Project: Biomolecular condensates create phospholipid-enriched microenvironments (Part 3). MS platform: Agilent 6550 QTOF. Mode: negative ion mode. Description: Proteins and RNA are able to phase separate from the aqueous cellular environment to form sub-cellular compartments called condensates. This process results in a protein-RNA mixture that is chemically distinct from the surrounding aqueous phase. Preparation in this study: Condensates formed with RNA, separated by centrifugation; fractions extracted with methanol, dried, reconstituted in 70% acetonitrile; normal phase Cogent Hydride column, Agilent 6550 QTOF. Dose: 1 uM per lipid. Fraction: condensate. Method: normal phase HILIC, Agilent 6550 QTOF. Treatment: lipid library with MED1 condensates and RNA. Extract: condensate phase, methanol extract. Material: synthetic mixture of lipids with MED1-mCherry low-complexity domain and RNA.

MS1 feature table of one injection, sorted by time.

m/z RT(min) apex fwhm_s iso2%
200.991 1.66 2.5e4 18 -
316.037 1.66 2.0e4 14 -
252.016 1.66 2.0e4 11 -
173.056 1.66 1.9e4 6 -
267.016 1.66 1.7e4 14 -
409.002 1.67 2.9e4 5 -
200.989 1.82 2.5e4 13 -
252.942 1.85 2.9e4 7 -
319.115 1.85 2.8e4 28 -
300.021 1.87 3.4e4 46 -
257.925 1.87 2.9e4 4 -
290.013 1.94 2.9e4 20 -
204.958 1.95 2.9e4 7 -
132.954 1.95 2.6e4 10 -
253.145 1.95 2.3e4 11 -
252.016 1.97 3.2e4 28 -
358.053 1.97 2.9e4 33 -
96.960 1.97 2.6e4 10 -
201.017 1.99 3.7e4 13 -
182.998 1.99 3.2e4 18 -
184.020 1.99 2.7e4 9 -
245.103 1.99 2.3e4 27 -
298.035 1.99 2.3e4 8 -
296.060 1.99 2.0e4 7 -
261.069 1.99 2.0e4 5 -
329.154 2.02 3.2e4 26 -
68.996 2.02 2.4e4 17 -
342.005 2.04 3.4e4 29 -
228.161 2.04 2.2e4 22 -
346.159 2.04 2.2e4 39 -
280.151 2.04 2.1e4 12 -
144.992 2.04 1.9e4 25 -
276.932 2.05 3.0e4 20 -
329.923 2.05 2.8e4 21 -
243.179 2.05 2.8e4 16 -
257.925 2.05 2.2e4 4 -
328.168 2.07 2.7e4 43 -
252.942 2.07 2.5e4 19 -
692.402 2.08 2.9e4 42 -
316.044 2.08 2.6e4 41 -
325.045 2.10 3.0e4 35 -
693.398 2.15 2.6e4 40 -
279.039 2.15 2.3e4 15 -
301.059 2.18 1.8e4 8 -
571.016 2.18 1.7e4 13 -
314.066 2.20 2.2e4 31 -
807.545 2.20 1.6e4 23 -
809.559 2.23 3.0e4 28 -
390.187 2.23 2.3e4 34 -
321.968 2.25 1.5e4 16 -
178.842 2.28 2.4e4 4 -
170.993 2.32 2.4e4 22 -
742.535 2.32 1.4e4 16 -
195.977 2.33 1.7e4 17 -
168.935 2.33 1.6e4 9 -
140.977 2.35 3.2e4 29 -
218.943 2.35 2.2e4 24 -
138.924 2.35 2.2e4 15 -
301.062 2.37 1.7e4 4 -
242.132 2.38 2.0e4 5 -
369.006 2.38 1.9e4 18 -
539.040 2.38 1.4e4 13 -
193.980 2.38 1.3e4 8 -
242.044 2.40 3.5e4 14 -
96.922 2.40 2.7e4 36 -
87.973 2.40 2.3e4 26 -
82.962 2.40 2.2e4 17 -
351.047 2.40 1.9e4 5 -
411.035 2.40 1.8e4 17 -
70.946 2.40 1.7e4 21 -
289.264 2.40 1.6e4 7 -
433.218 2.40 1.6e4 14 -
256.057 2.40 1.4e4 6 -
233.023 2.40 1.3e4 12 -
212.033 2.42 3.7e4 13 -
142.974 2.42 3.1e4 30 -
244.050 2.42 1.4e4 6 -
204.995 2.42 1.3e4 12 -
347.148 2.42 1.3e4 8 -
248.129 2.47 3.6e4 7 -
182.014 2.47 1.6e4 7 -
72.993 2.47 1.6e4 19 -
238.039 2.48 2.1e4 9 -
214.042 2.48 2.1e4 15 -
483.272 2.48 2.0e4 8 -
512.185 2.48 1.4e4 6 -
132.901 2.48 1.2e4 5 -
184.008 2.50 3.7e4 14 -
509.288 2.50 1.6e4 6 -
763.512 2.50 1.3e4 5 -
196.030 2.50 1.3e4 6 -
168.984 2.50 1.2e4 5 -
230.043 2.52 2.8e4 15 -
761.530 2.52 2.7e4 12 -
185.010 2.52 1.8e4 4 -
787.549 2.52 1.7e4 9 -
731.488 2.52 1.5e4 7 -
249.081 2.53 3.5e4 9 -
241.575 2.53 1.4e4 5 -
375.979 2.53 1.3e4 6 -
